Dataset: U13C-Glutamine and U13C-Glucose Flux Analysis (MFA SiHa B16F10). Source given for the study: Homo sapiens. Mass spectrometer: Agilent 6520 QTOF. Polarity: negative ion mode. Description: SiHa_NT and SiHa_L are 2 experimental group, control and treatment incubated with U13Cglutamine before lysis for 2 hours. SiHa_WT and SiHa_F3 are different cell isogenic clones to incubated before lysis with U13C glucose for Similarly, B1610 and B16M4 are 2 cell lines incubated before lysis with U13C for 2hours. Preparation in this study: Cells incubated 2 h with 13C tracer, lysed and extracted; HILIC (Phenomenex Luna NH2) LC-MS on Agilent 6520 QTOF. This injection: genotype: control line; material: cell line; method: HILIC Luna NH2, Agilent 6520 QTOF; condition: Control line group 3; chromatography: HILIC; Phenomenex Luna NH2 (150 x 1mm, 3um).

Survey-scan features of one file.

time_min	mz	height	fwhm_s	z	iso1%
16.90	235.181	1.2e3	54	-	-
16.92	705.990	3.5e3	5	-	-
16.92	1001.920	2.6e3	9	1	30
16.92	999.920	2.4e3	10	-	-
16.92	188.937	2.2e3	16	-	-
16.92	270.881	2.1e3	26	-	-
16.92	601.322	1.7e3	27	-	-
16.92	956.974	1.7e3	53	-	-
16.92	691.979	1.4e3	9	-	-
16.92	405.155	1.3e3	41	-	-
16.92	285.100	1.2e3	6	-	-
16.92	432.260	1.1e3	27	-	-
16.92	610.087	1.1e3	20	-	-
16.94	220.888	3.0e3	34	-	-
16.94	435.118	2.6e3	44	1	24
16.94	880.022	2.3e3	5	-	-
16.94	1030.015	1.3e3	5	-	-
16.94	366.017	1.0e3	9	-	-
16.95	416.267	1.6e3	28	1	35
16.95	254.958	1.4e3	36	-	-
16.95	673.080	1.4e3	22	1	37
16.95	459.307	1.0e3	16	-	-
16.97	177.039	1.5e3	21	-	-
16.97	146.032	1.3e3	22	-	-
16.97	304.167	1.1e3	31	-	-
16.99	634.128	3.8e3	24	-	-
16.99	635.127	3.0e3	22	1	34
16.99	693.063	2.6e3	19	1	35
16.99	656.105	1.3e3	8	-	-
16.99	270.931	1.2e3	17	-	-
17.00	233.924	1.9e3	50	-	-
17.00	254.888	1.4e3	8	-	-
17.00	186.974	1.0e3	51	-	-
17.02	325.025	1.0e3	12	-	-
17.02	152.932	1.0e3	19	-	-
17.04	687.055	2.4e3	19	1	27
17.04	615.144	1.8e3	16	1	60
17.04	677.089	1.2e3	22	1	30
17.05	304.060	1.5e3	15	-	-
17.07	709.039	1.8e3	20	-	-
17.09	188.902	1.7e3	18	-	-
17.09	691.977	1.4e3	5	-	-
17.12	192.952	1.3e3	20	-	-
17.14	233.043	1.1e3	8	-	-
17.15	304.063	1.4e3	16	-	-
17.15	276.873	1.2e3	6	-	-
17.15	200.900	1.0e3	7	-	-
17.17	286.911	2.2e3	32	-	-
17.17	283.265	1.2e3	64	-	-
17.17	288.907	1.1e3	22	-	-
17.19	214.932	3.5e3	10	-	-
17.19	258.914	1.9e3	13	-	-
17.19	211.078	1.1e3	23	-	-
17.20	354.849	1.7e3	12	-	-
17.20	769.057	1.3e3	18	-	-
17.20	316.869	1.1e3	11	-	-
17.22	272.089	3.1e3	30	-	-
17.22	118.952	2.7e3	25	-	-
17.22	195.031	1.9e3	21	-	-
17.22	356.851	1.2e3	10	-	-
17.24	214.934	3.8e3	9	-	-
17.24	212.908	1.6e3	13	-	-
17.25	96.970	3.5e3	23	-	-
17.25	291.029	2.0e3	17	-	-
17.25	175.947	1.9e3	26	-	-
17.25	230.911	1.7e3	101	-	-
17.25	177.029	1.4e3	10	-	-
17.27	292.884	3.4e3	15	-	-
17.27	236.896	2.6e3	9	-	-
17.27	354.854	2.4e3	18	-	-
17.27	376.846	1.2e3	9	-	-
17.27	190.895	1.2e3	10	-	-
17.27	128.035	1.1e3	20	-	-
17.27	310.984	1.1e3	13	-	-
17.27	573.114	1.0e3	28	-	-
17.29	294.883	3.2e3	14	-	-
17.29	336.889	3.0e3	18	-	-
17.29	156.943	2.8e3	33	-	-
17.30	330.888	3.4e3	8	-	-
17.30	294.879	3.2e3	10	-	-
17.30	392.829	2.4e3	16	-	-
17.30	372.849	2.3e3	11	-	-
17.30	254.912	2.2e3	9	-	-
17.30	291.033	2.2e3	23	-	-
17.30	338.885	1.7e3	24	-	-
17.30	158.942	1.3e3	21	-	-
17.30	216.873	1.2e3	17	-	-
17.30	298.875	1.1e3	16	-	-
17.30	510.776	1.0e3	12	-	-
17.32	450.821	1.3e3	18	-	-
17.32	428.827	1.3e3	7	-	-
17.32	472.811	1.3e3	18	-	-
17.32	394.827	1.0e3	25	-	-
17.34	334.862	1.8e3	17	-	-
17.34	261.074	1.1e3	10	-	-
17.35	332.855	2.0e3	17	-	-
17.35	334.866	1.9e3	23	-	-
17.35	235.913	1.5e3	15	-	-
17.35	414.814	1.1e3	21	-	-
17.37	290.875	1.8e3	26	-	-
17.37	412.820	1.5e3	25	-	-
17.37	374.837	1.5e3	27	-	-
17.37	178.971	1.5e3	26	-	-
17.39	368.833	1.9e3	25	-	-
17.39	410.809	1.2e3	19	-	-
17.39	218.913	1.0e3	26	-	-
17.40	276.879	1.6e3	8	-	-
17.40	408.801	1.3e3	23	-	-
17.42	214.930	3.0e3	7	-	-
17.44	240.892	1.1e3	10	-	-
17.45	212.904	2.3e3	18	-	-
17.47	275.881	1.1e3	9	-	-
17.47	346.846	1.0e3	42	-	-
17.49	178.893	3.2e3	30	-	-
17.49	330.873	1.7e3	12	-	-
17.49	312.862	1.7e3	5	-	-
17.50	175.951	1.1e3	9	-	-
17.52	197.905	1.8e3	21	-	-
17.54	134.922	2.4e3	9	-	-
17.54	136.892	2.0e3	14	-	-
17.55	276.865	1.1e3	9	-	-
17.57	351.858	2.2e3	30	-	-
17.57	332.849	2.2e3	25	-	-
17.57	236.950	1.8e3	19	-	-
17.57	328.835	1.2e3	40	-	-
17.60	271.097	1.6e3	81	-	-
17.62	290.868	1.0e3	18	-	-
17.64	367.066	2.6e3	21	-	-
17.64	325.006	1.8e3	23	-	-
17.64	198.908	1.1e3	8	-	-
17.65	154.884	2.8e3	18	1	19
17.65	311.990	1.8e3	14	-	-
17.67	188.936	1.7e3	8	-	-
17.69	117.026	1.1e3	11	-	-
17.69	193.907	1.0e3	38	-	-
17.70	310.006	1.1e3	22	-	-
17.74	965.999	3.8e3	4	-	-
17.74	806.987	3.2e3	5	-	-
17.74	705.990	2.8e3	10	-	-
17.74	1030.011	1.2e3	4	-	-
17.74	283.264	9.9e2	61	-	-
17.75	326.847	1.0e3	21	-	-
17.77	432.265	1.1e3	46	-	-
17.79	134.971	1.8e3	282	-	-
17.79	461.291	1.0e3	30	-	-
17.80	250.865	1.0e3	17	-	-
17.80	211.914	1.0e3	38	-	-
17.82	263.013	1.4e3	6	-	-
17.84	611.153	1.0e3	10	-	-
17.85	196.992	1.1e3	16	-	-
17.85	193.053	1.1e3	34	-	-
17.87	292.891	2.9e3	6	-	-
17.87	156.987	1.8e3	61	-	-
17.87	352.057	1.2e3	11	-	-
17.89	347.038	2.1e3	17	-	-
17.89	294.877	1.4e3	11	-	-
17.90	254.957	1.4e3	22	-	-
17.90	233.045	1.2e3	20	-	-
17.92	685.200	3.0e3	24	-	-
17.92	188.936	1.8e3	6	-	-
17.92	275.105	1.1e3	37	-	-
17.95	140.938	1.8e3	100	-	-
17.95	285.099	1.3e3	64	-	-
17.97	214.909	1.6e3	5	-	-
17.97	326.849	1.2e3	19	-	-
17.97	271.099	1.1e3	16	-	-
17.97	308.882	1.0e3	23	-	-
17.99	263.016	1.2e3	9	-	-
17.99	459.311	1.0e3	17	-	-
18.00	254.881	2.4e3	32	-	-
18.00	310.838	1.6e3	6	-	-
18.00	330.889	1.3e3	9	-	-
18.00	475.299	1.2e3	28	-	-
18.00	211.075	1.0e3	44	-	-
18.02	686.206	1.4e3	19	-	-
18.02	177.897	1.3e3	28	-	-
18.02	422.091	1.1e3	22	-	-
18.04	265.147	1.7e3	74	-	-
18.04	177.040	1.4e3	6	-	-
18.04	157.123	1.3e3	66	-	-
18.04	250.870	1.2e3	28	-	-
18.04	247.047	1.1e3	18	-	-
18.05	272.090	1.0e3	23	-	-
18.07	208.070	1.1e3	49	-	-
18.09	192.950	1.9e3	8	-	-
18.09	275.107	1.2e3	70	-	-
18.10	740.187	1.6e3	24	1	38
18.10	308.886	1.0e3	6	-	-
18.15	235.178	1.2e3	13	-	-
18.17	260.882	1.3e3	20	-	-
18.19	265.149	1.5e3	10	-	-
18.19	114.019	1.3e3	17	-	-
18.19	146.028	1.2e3	27	-	-
18.19	285.096	1.2e3	26	-	-
18.19	294.987	1.1e3	22	-	-
18.20	333.939	3.2e3	19	-	-
18.20	585.046	2.1e3	20	-	-
18.20	216.017	1.6e3	14	-	-
18.20	113.016	1.4e3	18	-	-
18.20	348.831	1.1e3	9	-	-
18.22	254.882	2.1e3	8	-	-
18.22	402.992	1.6e3	26	-	-
18.22	275.012	1.6e3	19	-	-
18.22	271.880	1.1e3	50	-	-
18.22	328.060	1.0e3	10	-	-
18.25	579.025	3.6e3	20	1	21
18.25	270.929	2.4e3	41	-	-
18.25	1041.041	1.9e3	4	-	-
18.25	197.038	1.9e3	24	-	-
18.25	214.910	1.5e3	9	-	-
18.25	307.079	1.5e3	55	-	-
18.25	285.044	1.4e3	41	-	-
18.25	238.859	1.1e3	13	-	-
18.27	111.009	1.9e3	20	-	-
18.27	238.894	1.2e3	19	-	-
18.27	616.980	1.1e3	21	-	-
18.29	276.858	1.7e3	46	-	-
18.29	192.067	1.6e3	64	-	-
18.29	253.022	1.4e3	10	-	-
18.29	459.309	1.1e3	14	-	-
18.29	112.012	9.9e2	23	-	-
18.30	275.009	1.5e3	22	-	-
18.30	177.036	1.5e3	28	-	-
18.30	348.835	1.4e3	12	-	-
18.32	134.932	1.2e3	9	-	-
18.34	432.264	1.1e3	47	-	-
18.34	326.849	1.1e3	8	-	-
18.35	742.067	1.6e3	24	-	-
18.35	330.893	1.3e3	5	-	-
18.37	350.860	2.2e3	11	1	24
18.39	475.304	1.0e3	7	-	-
18.39	370.808	9.9e2	6	-	-
18.40	235.182	1.1e3	30	-	-
18.42	214.916	1.7e3	15	-	-
18.44	186.974	1.3e3	79	-	-
18.44	233.043	1.2e3	18	-	-
18.44	326.844	1.0e3	16	-	-
18.44	461.284	9.9e2	10	-	-
18.45	156.988	2.4e3	76	-	-
18.49	196.990	1.3e3	37	-	-
18.49	211.077	1.2e3	31	-	-
18.50	208.070	1.2e3	63	-	-
18.50	348.842	1.2e3	8	-	-
18.50	202.054	1.0e3	40	-	-
18.52	310.880	1.9e3	5	-	-
18.52	249.017	1.7e3	13	-	-
18.52	60.994	1.2e3	106	-	-
18.52	461.290	1.1e3	56	-	-
18.54	342.824	1.2e3	70	-	-
18.55	250.870	1.3e3	19	-	-
18.55	358.801	1.3e3	74	-	-
18.57	174.061	1.6e3	17	-	-
18.57	260.885	1.2e3	26	-	-
18.59	254.883	2.4e3	14	-	-
18.59	238.859	1.1e3	18	-	-
18.60	187.996	2.5e3	19	-	-
18.60	176.924	2.2e3	31	-	-
18.60	370.808	1.4e3	7	-	-
18.64	170.892	1.3e3	83	-	-
18.64	222.887	1.2e3	111	-	-
18.64	152.934	1.2e3	67	-	-
18.64	326.848	1.0e3	8	-	-
18.65	225.952	1.3e3	16	-	-
18.65	326.843	1.1e3	16	-	-
18.65	312.849	1.1e3	11	-	-
18.69	270.928	2.8e3	29	-	-
18.69	310.886	2.2e3	12	-	-
18.70	234.920	2.5e3	53	-	-
18.72	433.294	2.4e3	144	-	-
18.72	214.908	1.9e3	11	-	-
18.72	196.993	1.4e3	21	-	-
18.72	310.989	1.1e3	28	-	-
18.74	176.901	3.5e3	10	-	-
18.74	332.854	1.5e3	12	-	-
18.74	285.099	1.3e3	21	-	-
18.74	261.128	1.0e3	111	-	-
18.75	192.952	2.6e3	121	-	-
18.75	423.992	1.1e3	24	-	-
18.77	177.039	1.5e3	32	-	-
18.77	260.881	1.3e3	10	-	-
18.77	155.062	1.1e3	10	-	-
18.79	233.044	1.3e3	22	-	-
18.79	193.049	1.2e3	9	-	-
18.79	475.302	1.1e3	48	-	-
18.79	220.066	1.1e3	21	-	-
18.80	235.179	1.1e3	14	-	-
18.82	439.966	2.5e3	17	-	-
18.82	348.833	1.5e3	50	-	-
18.82	291.098	1.0e3	27	-	-
18.84	230.860	2.8e3	66	-	-
18.84	234.923	2.6e3	4	-	-
18.84	330.887	1.3e3	6	-	-
18.84	326.847	1.0e3	16	-	-
18.85	219.561	1.7e3	12	-	-
18.87	313.994	3.4e3	30	-	-
18.87	351.951	1.5e3	25	-	-
18.87	238.860	1.2e3	27	-	-
18.87	196.996	1.2e3	5	-	-
18.89	478.086	1.3e3	23	-	-
18.89	328.054	1.0e3	22	-	-
18.89	155.059	1.0e3	45	-	-
18.90	235.183	1.0e3	13	-	-
18.92	352.854	1.5e3	19	1	32
18.92	260.879	1.2e3	6	-	-
18.94	214.913	2.2e3	21	-	-
18.94	473.287	1.0e3	34	1	51
18.95	159.892	1.1e3	4	-	-
18.95	211.080	1.0e3	6	-	-
18.99	424.976	2.2e3	22	-	-
18.99	308.077	1.2e3	33	-	-
18.99	404.998	1.1e3	10	-	-
18.99	368.799	1.0e3	12	-	-
19.00	150.943	2.5e3	214	-	-
19.02	310.891	3.0e3	15	-	-
19.02	94.981	2.9e3	174	-	-
19.02	274.882	1.9e3	22	-	-
19.02	293.892	1.3e3	23	-	-
19.02	462.933	1.3e3	23	-	-
19.02	312.988	1.1e3	35	-	-
19.02	478.907	1.1e3	19	-	-
19.04	880.022	3.4e3	6	-	-
19.04	255.233	2.3e3	14	-	-
19.04	1030.012	2.3e3	5	-	-
19.04	283.265	1.5e3	5	-	-
19.04	285.097	1.2e3	9	-	-
19.04	396.860	1.1e3	13	-	-
19.05	445.966	2.0e3	19	1	34
19.05	176.925	2.0e3	14	-	-
19.05	348.839	1.3e3	15	-	-
19.05	250.870	1.2e3	10	-	-
19.05	133.937	1.1e3	5	-	-
19.07	248.972	3.7e3	100	-	-
19.07	214.910	2.1e3	13	-	-
19.07	403.996	2.0e3	9	1	44
19.07	410.019	1.9e3	22	1	35
19.07	195.032	1.3e3	61	-	-
19.07	247.045	1.2e3	17	-	-
19.10	396.865	1.4e3	22	-	-
19.10	285.045	1.3e3	45	-	-
19.10	469.987	1.1e3	23	-	-
19.12	485.960	2.7e3	22	-	-
19.12	468.993	2.3e3	20	-	-
19.12	501.933	2.0e3	24	1	26
19.12	459.308	1.2e3	73	-	-
19.14	503.997	1.7e3	23	1	22
19.15	274.879	1.7e3	7	1	26
19.15	429.028	1.2e3	14	-	-
19.17	134.047	2.0e3	25	-	-
19.17	285.047	1.5e3	50	-	-
19.19	271.879	1.3e3	49	-	-
19.20	134.934	1.6e3	113	-	-
19.20	155.060	1.2e3	24	-	-
19.20	122.968	1.1e3	65	-	-
19.22	430.031	1.3e3	12	-	-
19.24	212.913	3.0e3	15	-	-
19.24	255.233	1.3e3	11	-	-
19.24	193.051	1.2e3	21	-	-
19.24	158.924	1.1e3	12	-	-
19.25	308.836	2.8e3	127	-	-
19.25	310.897	2.7e3	6	-	-
19.25	330.898	1.6e3	12	-	-
19.27	156.987	2.2e3	56	-	-
19.27	447.274	1.4e3	360	-	-
19.27	235.181	1.1e3	107	-	-
19.27	429.034	1.0e3	5	-	-
19.29	140.939	1.3e3	40	-	-
19.29	432.264	1.2e3	16	-	-
19.32	416.269	1.6e3	160	-	-
19.32	177.039	1.5e3	41	-	-
19.35	214.914	2.3e3	5	-	-
19.37	176.926	2.0e3	9	-	-
19.39	274.882	2.1e3	16	1	23
19.40	254.881	2.2e3	23	-	-
19.40	294.885	2.0e3	21	-	-
19.40	260.880	1.2e3	6	-	-
19.40	866.854	1.1e3	25	2	65
19.40	157.123	1.1e3	113	-	-
19.42	473.287	1.0e3	55	-	-
19.44	285.099	1.5e3	12	-	-
19.44	254.960	1.3e3	18	-	-
19.47	254.884	2.2e3	13	-	-
19.47	370.862	1.7e3	9	-	-
19.47	196.993	1.7e3	86	-	-
19.49	190.899	2.1e3	120	-	-
19.49	271.098	1.6e3	62	-	-
19.49	230.908	1.5e3	23	-	-
19.49	193.905	1.0e3	118	-	-
19.50	238.898	1.0e3	19	-	-
19.52	234.922	2.9e3	39	-	-
19.52	276.858	1.8e3	24	-	-
19.52	271.878	1.3e3	11	-	-
19.52	866.354	1.1e3	23	-	-
19.54	252.864	1.0e3	8	-	-
19.54	291.100	1.0e3	33	-	-
19.55	212.911	3.4e3	342	-	-
19.55	348.839	1.3e3	12	-	-
19.57	350.855	1.6e3	20	-	-
19.59	1041.041	1.6e3	7	-	-
19.59	370.854	1.5e3	9	-	-
19.59	285.095	1.1e3	20	-	-
